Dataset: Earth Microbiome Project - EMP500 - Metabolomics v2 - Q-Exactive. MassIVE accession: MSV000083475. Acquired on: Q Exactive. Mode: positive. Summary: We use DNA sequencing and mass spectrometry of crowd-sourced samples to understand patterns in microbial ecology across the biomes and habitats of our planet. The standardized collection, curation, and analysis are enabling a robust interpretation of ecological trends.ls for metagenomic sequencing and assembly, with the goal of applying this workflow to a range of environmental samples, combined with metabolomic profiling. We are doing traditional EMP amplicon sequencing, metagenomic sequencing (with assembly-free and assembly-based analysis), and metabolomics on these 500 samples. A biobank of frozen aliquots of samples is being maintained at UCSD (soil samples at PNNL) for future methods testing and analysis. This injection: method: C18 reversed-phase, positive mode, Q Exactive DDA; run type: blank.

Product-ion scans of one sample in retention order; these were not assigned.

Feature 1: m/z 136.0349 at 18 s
strong (>30%): 122.0191 113.0189
medium (5-30%): 136.0349 117.9593 99.0032 97.0076 93.9458 76.9332 75.9357
weak (<5%): 116.9621

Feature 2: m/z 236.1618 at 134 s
strong (>30%): 236.1618
medium (5-30%): 90.9766
weak (<5%): 72.0956

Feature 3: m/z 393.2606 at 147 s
strong (>30%): 393.2603
medium (5-30%): 270.0391 184.9673

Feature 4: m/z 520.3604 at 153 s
strong (>30%): 520.3607 433.2925
medium (5-30%): 417.2972 246.9011

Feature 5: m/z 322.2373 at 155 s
strong (>30%): 299.0613
medium (5-30%): 300.0626 283.0300 281.0507 266.9988
weak (<5%): 284.0320 91.0575

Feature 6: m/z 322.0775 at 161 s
strong (>30%): 299.0615
medium (5-30%): 300.0619 283.0302 281.0505
weak (<5%): 266.9989 91.0575

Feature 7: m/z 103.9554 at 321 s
strong (>30%): 62.9294
medium (5-30%): 60.0813
weak (<5%): 57.0370

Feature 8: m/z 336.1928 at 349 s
strong (>30%): 336.1930 64.9778
medium (5-30%): 200.9523 107.0603
weak (<5%): 254.1403 230.1395 213.1132 148.0865 124.0870 90.9768

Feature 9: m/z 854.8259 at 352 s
strong (>30%): 200.9518 174.9532
medium (5-30%): 418.0867 378.9151 310.9286 242.9388 226.9520 147.1613 90.9765 64.9777

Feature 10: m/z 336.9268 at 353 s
strong (>30%): 64.9778
medium (5-30%): 200.9519
weak (<5%): 90.9767

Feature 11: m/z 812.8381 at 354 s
strong (>30%): 200.9522 64.9778
medium (5-30%): 765.1697 336.9271 226.9516 176.1413 158.9642 91.8708 90.9767
weak (<5%): 85.1187

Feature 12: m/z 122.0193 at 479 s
strong (>30%): 122.0192
medium (5-30%): 116.9662 99.0033 97.0076 72.9373
weak (<5%): 90.9477 84.9598 80.9452 78.9972 60.9869

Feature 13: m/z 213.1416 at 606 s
strong (>30%): 213.1417 195.1306 145.0429
medium (5-30%): 149.9399 129.0479

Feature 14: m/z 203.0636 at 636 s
strong (>30%): 203.0634 111.9686
medium (5-30%): 195.9388 129.9791
weak (<5%): 109.9479

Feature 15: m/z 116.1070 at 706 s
strong (>30%): 116.1068 74.0966

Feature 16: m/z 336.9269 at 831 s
strong (>30%): 64.9778
medium (5-30%): 200.9525
weak (<5%): 230.1408 213.1136 107.0604 90.9771

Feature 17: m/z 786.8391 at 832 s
strong (>30%): 310.9269 200.9518 174.9529 64.9778
medium (5-30%): 779.3133 527.2818 378.9131 242.9406 90.9768 77.8806

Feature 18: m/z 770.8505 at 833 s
strong (>30%): 226.9515 158.9640 90.9767
medium (5-30%): 718.3648 430.9134 396.7151 362.9255 279.0754 259.2540 239.1871

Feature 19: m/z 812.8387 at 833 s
strong (>30%): 200.9521 64.9777
medium (5-30%): 756.5491 552.0045 483.1425 404.9147 390.0061 336.9265 226.9508 90.9767

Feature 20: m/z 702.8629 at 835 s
strong (>30%): 226.9515 158.9639 90.9766
medium (5-30%): 362.9258
weak (<5%): 400.0576 323.1720 186.0990 181.0462 91.8708 91.8653

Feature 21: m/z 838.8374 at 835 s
strong (>30%): 226.9515 158.9641 90.9766
medium (5-30%): 777.0915 709.0127 520.1904 430.9162 362.9258 226.0475 160.1693
